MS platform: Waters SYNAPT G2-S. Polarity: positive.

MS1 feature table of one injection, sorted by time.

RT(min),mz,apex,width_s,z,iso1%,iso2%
1.23,253.119,1.8e3,29,-,-,-
1.23,417.132,1.5e3,17,-,-,-
1.23,295.152,1.2e3,32,-,-,-
1.23,355.078,1.0e3,8,-,-,-
1.23,341.061,9.5e2,26,-,-,-
1.23,284.009,8.4e2,16,-,-,-
1.23,483.162,8.4e2,19,-,-,-
1.23,497.151,7.0e2,16,-,-,-
1.23,327.177,7.0e2,30,-,-,-
1.23,347.100,6.5e2,18,-,-,-
1.23,190.133,6.0e2,28,-,-,-
1.23,343.044,5.9e2,8,-,-,-
1.23,385.123,5.8e2,10,-,-,-
1.23,309.166,5.5e2,18,-,-,-
1.23,273.060,4.8e2,8,-,-,-
1.25,339.105,1.6e3,8,-,-,-
1.25,181.108,1.3e3,14,-,-,-
1.25,250.024,7.0e2,14,-,-,-
1.25,335.125,6.4e2,16,-,-,-
1.27,304.060,1.5e3,21,-,-,-
1.27,371.146,1.4e3,12,-,-,-
1.27,120.056,1.4e3,18,-,-,-
1.27,156.084,1.2e3,9,-,-,-
1.27,228.123,1.2e3,33,-,-,-
1.27,355.171,9.4e2,13,-,-,-
1.27,472.102,7.9e2,22,-,-,-
1.27,265.063,6.8e2,33,-,-,-
1.27,251.126,6.5e2,14,-,-,-
1.27,337.160,4.8e2,9,-,-,-
1.28,411.198,7.8e2,20,-,-,-
1.28,385.164,6.1e2,9,-,-,-
1.30,381.129,1.2e3,6,-,-,-
1.30,198.075,6.2e2,20,-,-,-
1.30,401.119,5.9e2,32,-,-,-
1.32,309.110,2.1e3,24,-,-,-
1.32,367.078,2.0e3,11,-,-,-
1.32,325.088,2.0e3,25,-,-,-
1.32,351.104,1.7e3,14,-,-,-
1.32,251.150,1.7e3,15,-,-,-
1.32,300.084,1.5e3,30,-,-,-
1.32,275.126,8.4e2,27,-,-,-
1.32,187.123,7.8e2,6,-,-,-
1.32,383.130,7.0e2,19,-,-,-
1.32,341.092,5.5e2,10,-,-,-
1.32,180.138,5.4e2,11,-,-,-
1.33,271.060,1.2e3,9,-,-,-
1.33,134.071,1.1e3,17,-,-,-
1.33,285.135,6.2e2,5,-,-,-
1.35,283.051,1.3e3,22,-,-,-
1.38,242.102,1.0e3,28,-,-,-
1.38,172.133,7.2e2,16,-,-,-
1.38,455.202,6.9e2,5,-,-,-
1.38,467.060,6.1e2,10,-,-,-
1.40,212.103,1.5e3,6,-,-,-
1.40,194.129,8.7e2,15,-,-,-
1.40,315.103,8.4e2,30,-,-,-
1.40,273.094,7.7e2,19,-,-,-
1.41,299.952,2.1e3,12,-,-,-
1.41,283.979,1.7e3,14,-,-,-
1.41,170.092,1.6e3,7,-,-,-
1.41,226.068,1.6e3,27,-,-,-
1.41,211.143,1.1e3,13,-,-,-
1.41,511.036,1.0e3,10,-,-,-
1.41,155.101,8.9e2,6,-,-,-
1.41,269.992,8.7e2,11,-,-,-
1.41,331.078,8.6e2,23,-,-,-
1.41,527.009,7.8e2,5,-,-,-
1.41,495.064,7.4e2,5,-,-,-
1.41,299.160,6.9e2,36,-,-,-
1.41,289.068,6.1e2,14,-,-,-
1.41,301.949,5.4e2,8,-,-,-
1.41,325.124,5.1e2,10,-,-,-
1.41,429.150,5.1e2,12,-,-,-
1.43,374.120,2.1e3,10,-,-,-
1.43,248.102,1.4e3,12,-,-,-
1.43,152.082,8.0e2,36,-,-,-
1.43,285.075,6.8e2,13,-,-,-
1.43,286.107,5.9e2,11,-,-,-
1.43,150.066,5.4e2,44,-,-,-
1.43,437.100,5.3e2,15,-,-,-
1.43,193.072,5.0e2,8,-,-,-
1.45,282.118,2.2e3,7,-,-,-
1.45,455.071,1.6e3,5,-,-,-
1.45,197.103,1.3e3,25,-,-,-
1.45,216.063,1.2e3,10,-,-,-
1.45,249.069,1.1e3,23,-,-,-
1.45,270.095,1.1e3,15,-,-,-
1.45,358.147,1.1e3,21,-,-,-
1.45,234.085,1.0e3,5,-,-,-
1.45,317.099,9.7e2,7,-,-,-
1.45,326.137,9.7e2,8,-,-,-
1.45,322.062,9.6e2,10,-,-,-
1.45,373.183,7.5e2,30,-,-,-
1.45,439.099,6.9e2,9,-,-,-
1.45,249.109,6.6e2,11,-,-,-
1.45,294.135,6.5e2,8,-,-,-
1.45,292.060,6.4e2,19,-,-,-
1.45,303.141,6.3e2,9,-,-,-
1.45,298.146,6.2e2,34,-,-,-
1.45,352.078,5.8e2,21,-,-,-
1.45,268.003,5.7e2,9,-,-,-
1.45,287.109,5.2e2,9,-,-,-
1.47,246.023,2.4e3,13,-,-,-
1.47,425.156,2.3e3,28,1,30,-
1.47,270.076,2.2e3,25,-,-,-
1.47,148.075,1.9e3,6,-,-,-
1.47,212.164,1.7e3,6,-,-,-
1.47,409.182,1.7e3,32,-,-,-
1.47,417.117,1.6e3,6,-,-,-
1.47,195.076,1.3e3,8,-,-,-
1.47,210.076,1.2e3,11,-,-,-
1.47,192.138,1.1e3,11,-,-,-
1.47,239.103,1.0e3,32,-,-,-
1.47,251.089,9.7e2,6,-,-,-
1.47,237.134,9.4e2,9,-,-,-
1.47,306.091,8.3e2,25,-,-,-
1.47,176.107,8.0e2,12,-,-,-
1.47,297.168,8.0e2,19,-,-,-
1.47,211.108,7.9e2,12,-,-,-
1.47,272.111,7.4e2,21,-,-,-
1.47,216.102,7.4e2,10,-,-,-
1.47,172.097,6.8e2,22,-,-,-
1.47,254.019,6.6e2,22,-,-,-
1.47,193.098,6.6e2,11,-,-,-
1.47,216.136,6.1e2,19,-,-,-
1.47,251.162,5.8e2,9,-,-,-
1.47,284.150,5.3e2,18,-,-,-
1.47,304.090,5.0e2,13,-,-,-
1.47,356.242,5.0e2,8,-,-,-
1.48,151.122,1.7e3,7,-,-,-
1.48,301.125,1.7e3,9,-,-,-
1.48,166.086,1.6e3,17,-,-,-
1.48,230.092,1.5e3,12,-,-,-
1.48,550.627,1.5e3,24,1,39,-
1.48,227.101,1.4e3,27,-,-,-
1.48,313.135,1.2e3,11,-,-,-
1.48,308.085,1.2e3,10,1,31,-
1.48,283.075,9.6e2,23,-,-,-
1.48,375.140,9.3e2,22,-,-,-
1.48,219.115,8.5e2,11,-,-,-
1.48,473.083,8.5e2,19,-,-,-
1.48,207.149,8.0e2,10,-,-,-
1.48,204.123,7.3e2,5,-,-,-
1.48,310.145,7.3e2,38,-,-,-
1.48,354.985,7.3e2,12,-,-,-
1.48,158.117,7.2e2,10,-,-,-
1.48,194.154,7.2e2,13,-,-,-
1.48,140.034,6.9e2,17,-,-,-
1.48,159.008,6.9e2,14,-,-,-
1.48,253.160,6.5e2,9,-,-,-
1.48,205.099,6.5e2,9,-,-,-
1.48,144.102,6.4e2,15,-,-,-
1.48,232.154,6.3e2,14,-,-,-
1.48,214.107,6.0e2,39,-,-,-
1.48,260.185,6.0e2,28,-,-,-
1.48,176.043,5.8e2,16,-,-,-
1.48,283.115,5.5e2,8,-,-,-
1.48,237.149,5.5e2,16,-,-,-
1.48,230.103,5.4e2,7,-,-,-
1.48,211.130,5.4e2,5,-,-,-
1.48,178.122,5.4e2,16,-,-,-
1.48,268.005,5.2e2,30,-,-,-
1.48,168.102,5.2e2,13,-,-,-
1.48,220.134,5.1e2,7,-,-,-
1.48,128.070,4.9e2,16,-,-,-
1.50,329.156,2.0e3,9,-,-,-
1.50,397.146,1.1e3,10,-,-,-
1.50,282.109,1.1e3,4,-,-,-
1.50,163.075,1.0e3,9,-,-,-
1.50,370.959,8.5e2,14,-,-,-
1.50,345.133,8.1e2,6,-,-,-
1.50,246.111,7.9e2,14,-,-,-
1.50,290.136,6.4e2,14,-,-,-
1.50,267.141,6.3e2,12,-,-,-
1.50,195.102,5.9e2,8,-,-,-
1.50,226.180,5.8e2,13,-,-,-
1.50,154.052,5.5e2,8,-,-,-
1.50,195.149,5.3e2,27,-,-,-
1.50,457.109,5.2e2,17,-,-,-
1.50,252.107,5.2e2,9,-,-,-
1.50,254.138,4.9e2,18,-,-,-
1.50,262.110,4.8e2,6,-,-,-
1.52,240.268,2.6e3,22,-,-,-
1.52,257.113,2.4e3,14,-,-,-
1.52,208.095,2.2e3,12,-,-,-
1.52,230.138,2.2e3,14,1,28,-
1.52,188.073,1.8e3,10,-,-,-
1.52,248.149,1.5e3,16,-,-,-
1.52,248.126,1.5e3,9,-,-,-
1.52,173.092,1.2e3,8,-,-,-
1.52,305.302,1.2e3,23,-,-,-
1.52,137.059,1.1e3,9,-,-,-
1.52,209.128,1.1e3,13,-,-,-
1.52,119.035,1.0e3,14,-,-,-
1.52,279.094,9.7e2,22,-,-,-
1.52,215.102,9.5e2,11,-,-,-
1.52,212.128,8.7e2,13,-,-,-
1.52,152.034,8.3e2,18,-,-,-
1.52,253.153,8.2e2,8,-,-,-
1.52,143.073,8.1e2,6,-,-,-
